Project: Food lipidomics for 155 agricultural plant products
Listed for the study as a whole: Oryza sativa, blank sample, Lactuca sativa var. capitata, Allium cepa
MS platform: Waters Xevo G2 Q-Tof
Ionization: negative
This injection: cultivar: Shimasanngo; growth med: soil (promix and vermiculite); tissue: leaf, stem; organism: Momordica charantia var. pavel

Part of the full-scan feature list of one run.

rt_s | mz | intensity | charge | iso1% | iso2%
396 | 1059.767 | 3.4e2 | - | - | -
396 | 800.549 | 2.6e2 | - | - | -
396 | 1057.792 | 2.0e2 | - | - | -
396 | 899.697 | 4.7e2 | - | - | -
396 | 841.599 | 2.6e2 | - | - | -
396 | 884.656 | 2.1e2 | - | - | -
397 | 693.455 | 6.2e2 | - | - | -
397 | 299.204 | 5.7e2 | - | - | -
397 | 613.518 | 5.0e2 | - | - | -
397 | 787.688 | 3.4e2 | - | - | -
397 | 770.700 | 3.3e2 | - | - | -
397 | 546.503 | 2.5e2 | - | - | -
397 | 730.651 | 7.3e2 | - | - | -
397 | 792.632 | 2.0e2 | - | - | -
397 | 742.684 | 2.8e2 | - | - | -
397 | 120.058 | 2.4e2 | - | - | -
397 | 136.051 | 2.4e2 | - | - | -
397 | 982.779 | 3.9e2 | - | - | -
397 | 1446.941 | 3.2e2 | - | - | -
397 | 1095.767 | 2.8e2 | - | - | -
397 | 692.435 | 2.3e2 | - | - | -
397 | 322.713 | 2.2e2 | - | - | -
398 | 672.474 | 4.6e2 | - | - | -
398 | 692.453 | 3.4e2 | - | - | -
398 | 760.656 | 2.9e2 | - | - | -
398 | 1439.905 | 2.6e2 | - | - | -
398 | 747.495 | 2.1e2 | - | - | -
398 | 952.527 | 2.1e2 | - | - | -
398 | 1060.753 | 3.7e2 | - | - | -
398 | 123.056 | 3.3e2 | - | - | -
398 | 800.532 | 2.8e2 | - | - | -
398 | 981.762 | 5.4e2 | - | - | -
398 | 1417.903 | 4.7e2 | - | - | -
398 | 787.675 | 3.1e2 | - | - | -
398 | 759.681 | 2.8e2 | - | - | -
398 | 885.680 | 2.4e2 | - | - | -
398 | 320.717 | 2.3e2 | - | - | -
398 | 137.007 | 2.1e2 | - | - | -
398 | 119.028 | 2.0e2 | - | - | -
398 | 1058.776 | 4.2e2 | - | - | -
398 | 754.436 | 2.2e2 | - | - | -
399 | 693.444 | 6.0e2 | - | - | -
399 | 199.807 | 4.4e2 | - | - | -
399 | 696.469 | 3.4e2 | - | - | -
399 | 101.936 | 3.1e2 | - | - | -
399 | 784.692 | 2.7e2 | - | - | -
399 | 123.058 | 2.7e2 | - | - | -
399 | 897.659 | 2.6e2 | - | - | -
399 | 1445.932 | 6.8e2 | - | - | -
399 | 1441.919 | 4.2e2 | - | - | -
399 | 106.043 | 3.1e2 | - | - | -
399 | 887.717 | 3.8e2 | - | - | -
399 | 322.715 | 2.8e2 | - | - | -
399 | 721.960 | 2.2e2 | - | - | -
399 | 670.456 | 6.0e2 | - | - | -
399 | 887.700 | 4.1e2 | - | - | -
399 | 870.626 | 3.8e2 | - | - | -
399 | 1465.920 | 2.8e2 | - | - | -
399 | 732.443 | 2.5e2 | - | - | -
400 | 753.683 | 5.4e2 | - | - | -
400 | 988.771 | 3.4e2 | - | - | -
400 | 180.842 | 7.2e2 | - | - | -
400 | 834.657 | 3.7e2 | - | - | -
400 | 101.932 | 3.5e2 | - | - | -
400 | 822.695 | 2.0e2 | - | - | -
400 | 742.655 | 6.5e2 | - | - | -
400 | 1058.808 | 3.4e2 | - | - | -
400 | 1418.905 | 3.3e2 | - | - | -
400 | 898.673 | 4.4e2 | 1 | 61 | -
400 | 694.463 | 4.1e2 | - | - | -
400 | 144.881 | 4.0e2 | - | - | -
400 | 834.646 | 3.4e2 | - | - | -
400 | 888.705 | 2.6e2 | - | - | -
400 | 989.761 | 2.6e2 | - | - | -
400 | 136.055 | 2.4e2 | - | - | -
400 | 107.026 | 2.4e2 | - | - | -
401 | 691.428 | 5.0e2 | - | - | -
401 | 533.492 | 3.9e2 | - | - | -
401 | 744.656 | 2.6e2 | - | - | -
401 | 868.608 | 6.7e2 | - | - | -
401 | 770.672 | 5.2e2 | - | - | -
401 | 199.801 | 4.7e2 | - | - | -
401 | 828.565 | 3.7e2 | - | - | -
401 | 939.529 | 4.0e2 | - | - | -
401 | 542.538 | 2.2e2 | - | - | -
401 | 736.683 | 7.6e2 | - | - | -
401 | 938.543 | 7.1e2 | - | - | -
402 | 769.667 | 7.6e2 | - | - | -
402 | 866.663 | 4.2e2 | - | - | -
402 | 322.722 | 4.1e2 | - | - | -
402 | 673.471 | 4.1e2 | - | - | -
402 | 742.651 | 3.9e2 | - | - | -
402 | 101.936 | 2.5e2 | - | - | -
402 | 142.884 | 2.7e2 | - | - | -
403 | 1441.941 | 3.3e2 | - | - | -
403 | 123.057 | 2.9e2 | - | - | -
403 | 670.461 | 6.4e2 | - | - | -
403 | 1418.929 | 3.2e2 | - | - | -
403 | 898.670 | 2.9e2 | - | - | -
403 | 195.812 | 6.5e2 | - | - | -
